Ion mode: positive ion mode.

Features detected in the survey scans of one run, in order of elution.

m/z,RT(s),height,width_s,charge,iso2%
546.496,1045,3.6e1,11,-,-
701.659,1045,2.8e1,8,-,-
532.486,1045,2.5e1,3,-,-
700.230,1045,2.4e1,6,-,-
430.916,1046,7.9e1,11,-,-
524.519,1046,5.0e1,5,-,-
705.695,1046,2.9e1,8,-,-
598.626,1046,2.6e1,4,-,-
217.103,1046,2.3e1,14,-,-
593.571,1046,6.1e1,15,-,-
565.545,1046,5.8e1,18,-,-
575.525,1046,4.3e1,8,-,-
643.575,1046,3.9e1,4,-,-
530.461,1046,2.9e1,7,-,-
528.553,1046,2.5e1,18,-,-
492.451,1046,2.2e1,8,-,-
733.743,1046,2.0e1,5,-,-
536.518,1047,5.4e1,26,-,-
560.513,1047,5.3e1,18,-,-
419.319,1047,3.7e1,4,-,-
720.745,1047,2.6e1,5,-,-
648.636,1047,8.3e1,8,-,-
650.650,1047,8.1e1,6,-,-
610.626,1047,7.9e1,6,-,-
552.543,1047,6.6e1,12,-,-
352.357,1047,6.6e1,3,-,-
443.332,1047,4.6e1,6,-,-
587.516,1047,4.5e1,4,-,-
522.497,1047,3.9e1,10,-,-
655.599,1047,3.7e1,8,-,-
455.311,1047,3.7e1,10,-,-
627.561,1047,3.4e1,4,-,-
671.621,1047,2.9e1,7,-,-
523.490,1047,2.8e1,3,-,-
690.680,1048,6.1e1,11,-,-
617.573,1048,5.0e1,8,-,-
668.628,1048,4.7e1,4,-,-
520.479,1048,3.4e1,14,-,-
555.561,1048,2.8e1,17,-,-
612.545,1048,2.8e1,4,-,-
538.531,1048,7.2e1,35,-,-
507.465,1048,1.9e1,3,-,-
664.665,1049,7.9e1,21,-,-
635.617,1049,5.4e1,9,-,-
583.593,1049,3.1e1,8,-,-
683.634,1049,2.7e1,6,-,-
498.504,1049,2.2e1,3,-,-
801.545,1049,7.8e1,3,-,-
581.581,1049,5.8e1,16,-,-
524.513,1049,5.0e1,8,-,-
633.606,1049,4.8e1,20,-,-
700.674,1049,4.5e1,5,-,-
843.511,1049,4.1e1,3,-,-
510.496,1049,3.9e1,5,-,-
965.438,1049,3.5e1,4,-,-
326.345,1049,3.4e1,3,-,-
569.572,1049,3.3e1,4,-,-
1101.404,1049,3.2e1,3,-,-
777.549,1049,2.9e1,4,-,-
708.389,1049,2.8e1,3,-,-
1040.487,1049,2.7e1,3,-,-
973.507,1049,2.3e1,2,-,-
186.151,1049,2.2e1,3,-,-
765.443,1050,8.0e1,4,-,-
726.444,1050,6.8e1,3,-,-
787.439,1050,6.1e1,3,-,-
678.681,1050,6.0e1,9,-,-
621.611,1050,5.4e1,16,-,-
747.412,1050,4.9e1,3,-,-
774.463,1050,3.3e1,3,-,-
1069.455,1050,3.1e1,3,-,-
907.480,1050,2.1e1,4,-,-
564.550,1050,7.4e1,4,1,-
1221.742,1050,6.2e1,5,-,-
839.459,1050,5.7e1,3,-,-
562.534,1050,5.6e1,18,-,-
623.623,1050,5.4e1,8,-,-
1222.770,1050,4.6e1,5,-,-
759.390,1050,4.6e1,4,-,-
882.493,1050,4.3e1,2,-,-
657.604,1050,3.5e1,3,-,-
934.494,1050,3.0e1,5,-,-
541.549,1050,2.4e1,6,-,-
629.575,1051,4.1e1,19,-,-
522.500,1051,3.8e1,12,-,-
525.515,1051,2.7e1,3,-,-
496.482,1051,2.7e1,8,-,-
1223.735,1051,2.4e1,7,-,-
480.430,1051,2.4e1,6,-,-
511.499,1051,2.3e1,7,-,-
607.588,1051,6.6e1,7,-,-
536.512,1051,5.7e1,6,-,-
704.690,1051,5.5e1,9,-,-
603.567,1051,3.9e1,3,-,-
706.711,1051,3.8e1,5,-,-
714.677,1051,3.4e1,6,-,-
539.530,1051,3.1e1,5,-,-
597.622,1051,3.0e1,5,-,-
596.605,1052,7.3e1,16,-,-
619.596,1052,5.3e1,4,-,-
